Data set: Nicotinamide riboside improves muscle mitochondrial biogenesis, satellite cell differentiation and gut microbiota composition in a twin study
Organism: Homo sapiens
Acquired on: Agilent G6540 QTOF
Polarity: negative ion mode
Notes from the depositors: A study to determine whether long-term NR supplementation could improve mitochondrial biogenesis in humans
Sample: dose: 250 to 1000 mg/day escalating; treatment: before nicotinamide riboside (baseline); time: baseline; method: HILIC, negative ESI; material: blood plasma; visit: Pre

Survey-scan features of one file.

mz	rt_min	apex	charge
352.991	1.05	1.2e3	-
448.997	1.05	1.2e3	-
636.998	1.05	1.1e3	-
447.003	1.05	1.1e3	-
212.993	1.05	1.1e3	-
747.004	1.05	1.1e3	-
723.001	1.05	1.1e3	-
701.006	1.05	1.1e3	-
561.000	1.05	1.1e3	-
707.003	1.05	1.0e3	-
705.004	1.05	1.0e3	-
399.001	1.05	1.0e3	-
208.985	1.05	1.0e3	-
594.995	1.05	9.9e2	-
647.001	1.05	9.8e2	-
785.004	1.05	9.5e2	-
1033.991	1.05	9.5e2	1
743.006	1.05	9.2e2	-
241.008	1.05	8.9e2	-
889.002	1.05	8.8e2	-
837.007	1.05	8.8e2	-
674.994	1.05	8.7e2	-
842.999	1.05	8.5e2	-
690.994	1.05	8.2e2	-
877.005	1.05	7.9e2	-
516.993	1.06	1.2e3	-
502.996	1.06	1.2e3	-
292.990	1.06	1.2e3	-
677.004	1.06	1.1e3	-
302.994	1.06	1.0e3	-
312.993	1.06	1.0e3	-
757.003	1.06	9.2e2	-
320.999	1.06	9.1e2	-
825.009	1.06	9.0e2	-
240.986	1.06	8.5e2	-
887.012	1.06	8.1e2	-
879.009	1.06	8.1e2	-
620.999	1.07	1.2e3	-
298.996	1.07	9.8e2	-
827.014	1.07	8.5e2	-
855.013	1.07	8.0e2	-
306.998	1.08	1.1e3	-
346.991	1.08	1.0e3	-
282.996	1.08	8.0e2	-
638.998	1.09	9.6e2	-
656.999	1.09	9.6e2	-
530.995	1.10	1.1e3	-
574.998	1.10	1.1e3	-
290.994	1.10	1.1e3	-
460.992	1.11	1.2e3	-
438.992	1.11	1.0e3	-
394.997	1.11	1.0e3	-
594.999	1.11	9.4e2	-
714.999	1.12	8.9e2	-
603.007	1.12	8.8e2	-
588.330	1.13	1.0e3	-
318.992	1.13	9.8e2	-
779.003	1.13	9.6e2	-
1019.006	1.13	8.4e2	-
759.011	1.13	8.0e2	-
538.994	1.14	1.2e3	-
486.999	1.14	1.2e3	-
636.348	1.14	1.0e3	-
495.002	1.14	9.9e2	-
398.995	1.15	1.1e3	-
579.004	1.15	9.7e2	-
611.003	1.15	8.4e2	-
549.006	1.15	8.1e2	-
556.317	1.15	8.0e2	-
634.333	1.16	1.1e3	-
534.997	1.16	1.1e3	-
454.995	1.16	9.9e2	-
641.010	1.16	9.5e2	-
181.051	1.16	8.5e2	-
518.998	1.17	1.1e3	-
769.010	1.17	1.0e3	-
480.996	1.17	9.5e2	-
615.002	1.18	1.2e3	-
695.009	1.18	1.1e3	-
629.002	1.18	1.0e3	-
739.009	1.18	9.3e2	-
799.009	1.18	8.9e2	-
909.016	1.18	8.8e2	-
479.002	1.18	8.7e2	-
716.996	1.18	8.6e2	-
849.005	1.18	8.1e2	-
378.997	1.19	1.2e3	-
632.317	1.19	1.1e3	-
655.007	1.19	1.1e3	-
602.992	1.19	1.0e3	-
298.999	1.19	9.2e2	-
843.013	1.19	9.1e2	-
687.007	1.19	8.8e2	-
801.005	1.19	8.8e2	-
342.994	1.19	8.8e2	-
711.000	1.19	8.7e2	-
280.984	1.19	8.7e2	-
563.006	1.19	8.4e2	-
434.995	1.20	1.1e3	-
659.000	1.20	1.1e3	-
316.988	1.20	1.1e3	-
497.005	1.20	1.0e3	-
511.005	1.20	9.2e2	-
304.986	1.20	8.9e2	-
753.003	1.20	8.9e2	-
677.003	1.20	7.9e2	-
392.991	1.21	1.1e3	-
1035.663	1.21	1.1e3	-
362.992	1.21	1.1e3	-
250.994	1.21	8.8e2	-
316.995	1.21	8.1e2	-
604.999	1.22	1.1e3	-
438.990	1.22	1.0e3	-
512.994	1.22	9.8e2	-
652.997	1.22	9.8e2	-
288.995	1.22	8.0e2	-
346.995	1.23	1.2e3	-
399.004	1.23	8.2e2	-
456.995	1.24	1.1e3	-
364.995	1.24	9.3e2	-
700.999	1.24	8.7e2	-
656.319	1.24	8.0e2	-
558.331	1.25	1.2e3	-
446.999	1.25	1.1e3	-
284.999	1.25	1.0e3	-
389.004	1.25	9.6e2	-
544.999	1.25	9.1e2	-
1111.694	1.26	1.1e3	-
402.995	1.26	9.8e2	-
675.000	1.26	9.6e2	-
543.004	1.26	8.9e2	-
484.997	1.27	1.2e3	-
368.995	1.27	1.0e3	-
496.995	1.27	9.0e2	-
671.005	1.27	8.1e2	-
450.995	1.28	1.1e3	-
480.992	1.28	1.1e3	-
581.000	1.28	1.0e3	-
460.996	1.28	9.3e2	-
634.997	1.28	8.6e2	-
883.008	1.28	8.3e2	-
643.007	1.28	8.3e2	-
727.010	1.28	8.1e2	-
596.998	1.29	1.2e3	-
497.003	1.29	8.8e2	-
759.001	1.29	8.1e2	-
555.000	1.30	1.1e3	-
414.997	1.30	9.6e2	-
807.006	1.30	8.7e2	-
291.005	1.31	1.1e3	-
464.999	1.31	1.0e3	-
691.003	1.31	1.0e3	-
537.000	1.31	9.5e2	-
649.006	1.31	8.7e2	-
320.995	1.31	8.4e2	-
542.999	1.32	1.2e3	-
405.001	1.32	1.0e3	-
697.003	1.32	9.8e2	-
576.994	1.32	9.5e2	-
663.008	1.32	8.2e2	-
504.308	1.32	7.9e2	-
728.996	1.32	7.9e2	-
338.995	1.33	1.2e3	-
341.003	1.33	1.2e3	-
420.996	1.33	1.1e3	-
454.999	1.33	1.0e3	-
637.001	1.33	9.7e2	-
399.000	1.33	9.6e2	-
278.991	1.33	9.3e2	-
608.999	1.33	8.6e2	-
256.991	1.33	8.5e2	-
514.999	1.34	1.2e3	-
490.998	1.34	1.2e3	-
487.005	1.34	1.1e3	-
284.996	1.34	1.0e3	-
599.002	1.34	1.0e3	-
686.998	1.34	9.4e2	-
298.994	1.34	8.3e2	-
745.001	1.34	8.2e2	-
891.006	1.34	8.1e2	-
400.991	1.36	1.1e3	-
548.995	1.36	1.0e3	-
574.997	1.36	9.0e2	-
714.997	1.36	8.6e2	-
288.997	1.36	8.5e2	-
811.002	1.36	8.2e2	-
332.999	1.37	1.2e3	-
508.995	1.37	1.1e3	-
549.000	1.37	1.1e3	-
613.005	1.37	8.7e2	-
280.983	1.37	8.4e2	-
863.006	1.37	8.3e2	-
283.000	1.37	7.9e2	-
392.994	1.38	1.1e3	-
292.987	1.38	1.1e3	-
334.991	1.38	9.7e2	-
478.995	1.38	9.6e2	-
526.992	1.38	8.3e2	-
101.024	1.40	1.1e3	-
495.001	1.40	8.6e2	-
845.001	1.40	7.9e2	-
602.998	1.41	1.0e3	-
612.996	1.41	1.0e3	-
589.003	1.41	9.9e2	-
382.997	1.41	9.4e2	-
791.011	1.41	8.6e2	-
341.000	1.42	1.3e3	-
380.996	1.42	1.0e3	-
584.996	1.42	9.3e2	-
683.005	1.42	8.4e2	-
362.991	1.42	8.2e2	-
168.990	1.42	8.0e2	-
537.008	1.43	1.1e3	-
354.997	1.43	1.0e3	-
618.999	1.43	9.6e2	-
400.997	1.43	9.5e2	-
402.991	1.43	9.1e2	-
552.997	1.43	9.1e2	-
610.997	1.43	8.9e2	-
733.002	1.43	8.5e2	-
302.989	1.44	1.2e3	-
587.001	1.44	1.1e3	-
492.996	1.44	1.1e3	-
344.987	1.44	1.1e3	-
561.003	1.44	1.1e3	-
524.995	1.44	1.0e3	-
510.997	1.44	9.8e2	-
677.003	1.44	9.8e2	-
348.995	1.44	9.7e2	-
659.006	1.44	9.7e2	-
769.002	1.44	9.1e2	-
783.003	1.44	8.7e2	-
296.995	1.44	8.6e2	-
823.003	1.44	8.2e2	-
373.003	1.45	1.2e3	-
470.995	1.45	1.2e3	-
410.995	1.45	1.0e3	-
346.993	1.45	1.0e3	-
336.996	1.45	9.7e2	-
230.988	1.45	9.6e2	-
130.992	1.45	9.5e2	-
417.000	1.45	9.5e2	-
731.002	1.45	9.3e2	-
672.997	1.45	8.9e2	-
771.003	1.45	8.5e2	-
404.993	1.46	1.2e3	-
402.998	1.46	1.1e3	-
342.988	1.46	1.1e3	-
679.002	1.46	1.0e3	-
187.042	1.46	1.0e3	-
502.998	1.46	1.0e3	-
370.995	1.46	9.9e2	-
595.005	1.46	9.6e2	-
228.991	1.46	9.5e2	-
570.990	1.46	8.7e2	-
304.988	1.46	8.1e2	-
781.003	1.46	8.1e2	-
533.005	1.47	1.3e3	-
386.992	1.47	1.2e3	-
372.998	1.47	1.1e3	-
658.998	1.47	1.1e3	-
557.001	1.47	1.1e3	-
354.991	1.47	9.8e2	-
418.989	1.47	9.6e2	-
462.993	1.47	9.4e2	-
715.003	1.47	8.8e2	-
703.000	1.47	8.2e2	-
436.992	1.48	1.1e3	-
512.995	1.48	1.0e3	-
597.004	1.48	9.6e2	-
534.998	1.48	9.6e2	-
871.008	1.48	8.7e2	-
398.995	1.48	8.6e2	-
566.995	1.48	8.6e2	-
364.993	1.48	8.5e2	-
547.001	1.49	1.1e3	-
520.998	1.49	1.1e3	-
548.999	1.49	1.0e3	-
360.992	1.49	9.4e2	-
1029.004	1.49	8.1e2	-
614.997	1.50	1.1e3	-
506.996	1.50	9.9e2	-
544.993	1.50	9.7e2	-
681.003	1.50	9.5e2	-
532.996	1.50	9.5e2	-
641.000	1.50	9.4e2	-
741.002	1.50	9.4e2	-
572.997	1.50	9.2e2	-
627.001	1.50	9.2e2	-
693.008	1.50	8.9e2	-
759.005	1.50	8.8e2	-
412.989	1.50	8.5e2	-
717.001	1.50	8.2e2	-
684.997	1.50	8.2e2	-
777.003	1.50	8.2e2	-
899.007	1.50	8.1e2	-
701.008	1.50	8.1e2	-
476.999	1.50	7.9e2	-
330.998	1.50	7.9e2	-
354.995	1.51	1.1e3	-
352.991	1.51	1.1e3	-
528.996	1.51	1.0e3	-
394.987	1.51	1.0e3	-
556.995	1.51	1.0e3	-
666.999	1.51	9.4e2	-
497.001	1.51	9.3e2	-
579.000	1.51	9.0e2	-
298.997	1.51	8.6e2	-
509.000	1.51	8.5e2	-
444.995	1.52	1.1e3	-
518.998	1.52	1.1e3	-
695.003	1.52	1.1e3	-
639.001	1.52	1.0e3	-
424.996	1.52	9.7e2	-
412.998	1.52	9.5e2	-
621.005	1.52	8.9e2	-
653.001	1.52	8.6e2	-
845.009	1.52	8.3e2	-
805.003	1.52	8.1e2	-
705.002	1.52	8.0e2	-
418.997	1.53	1.1e3	-
687.001	1.53	1.1e3	-
480.999	1.53	1.0e3	-
486.998	1.53	9.7e2	-
598.993	1.53	8.7e2	-
877.009	1.53	8.2e2	-
465.000	1.54	1.2e3	-
582.998	1.54	1.1e3	-
603.005	1.54	8.9e2	-
538.995	1.54	8.9e2	-
222.765	1.54	8.7e2	-
411.001	1.54	8.6e2	-
426.988	1.54	8.3e2	-
729.006	1.54	8.3e2	-
588.999	1.54	8.2e2	-
290.997	1.54	7.9e2	-
504.996	1.55	9.3e2	-
254.993	1.55	9.3e2	-
587.005	1.56	9.8e2	-
744.995	1.56	9.0e2	-
495.004	1.56	8.7e2	-
790.994	1.56	8.4e2	-
404.999	1.56	8.3e2	-
396.995	1.57	1.2e3	-
647.007	1.57	8.1e2	-
194.103	1.58	1.2e3	-
440.997	1.59	1.2e3	-
318.983	1.59	9.9e2	-
635.004	1.59	8.7e2	-
282.999	1.59	8.6e2	-
552.991	1.59	8.2e2	-
468.993	1.60	9.8e2	-
354.988	1.60	9.1e2	-
424.990	1.60	9.0e2	-
493.004	1.60	8.9e2	-
288.994	1.60	8.7e2	-
524.280	1.61	1.1e3	-
909.017	1.61	8.7e2	-
332.994	1.62	1.0e3	-
715.006	1.62	8.3e2	-
599.001	1.63	1.1e3	-
506.998	1.63	9.1e2	-
461.000	1.63	9.1e2	-
839.007	1.63	9.0e2	-
334.989	1.63	8.5e2	-
689.004	1.64	1.1e3	-
654.999	1.64	1.0e3	-
508.991	1.64	8.9e2	-
633.006	1.64	8.7e2	-
471.000	1.65	1.0e3	-
594.995	1.65	9.4e2	-
526.993	1.65	8.4e2	-
528.997	1.66	1.1e3	-
376.994	1.66	9.7e2	-
262.995	1.66	9.5e2	-
607.005	1.66	8.9e2	-
320.998	1.66	8.6e2	-
549.006	1.66	8.1e2	-
577.000	1.67	7.9e2	-
318.988	1.68	1.1e3	-
341.000	1.68	1.0e3	-
446.996	1.68	9.7e2	-
396.988	1.68	9.6e2	-
555.000	1.68	9.3e2	-
650.998	1.68	8.8e2	-
629.000	1.68	8.1e2	-
671.004	1.69	9.2e2	-
256.987	1.69	9.1e2	-
442.994	1.69	8.5e2	-
588.997	1.69	8.3e2	-
685.000	1.69	7.9e2	-
635.000	1.70	8.8e2	-
595.005	1.70	8.4e2	-
352.994	1.70	8.4e2	-
456.998	1.71	1.2e3	-
420.999	1.71	1.1e3	-
416.997	1.71	1.0e3	-
344.991	1.71	9.8e2	-
665.000	1.71	9.3e2	-
851.013	1.71	8.8e2	-
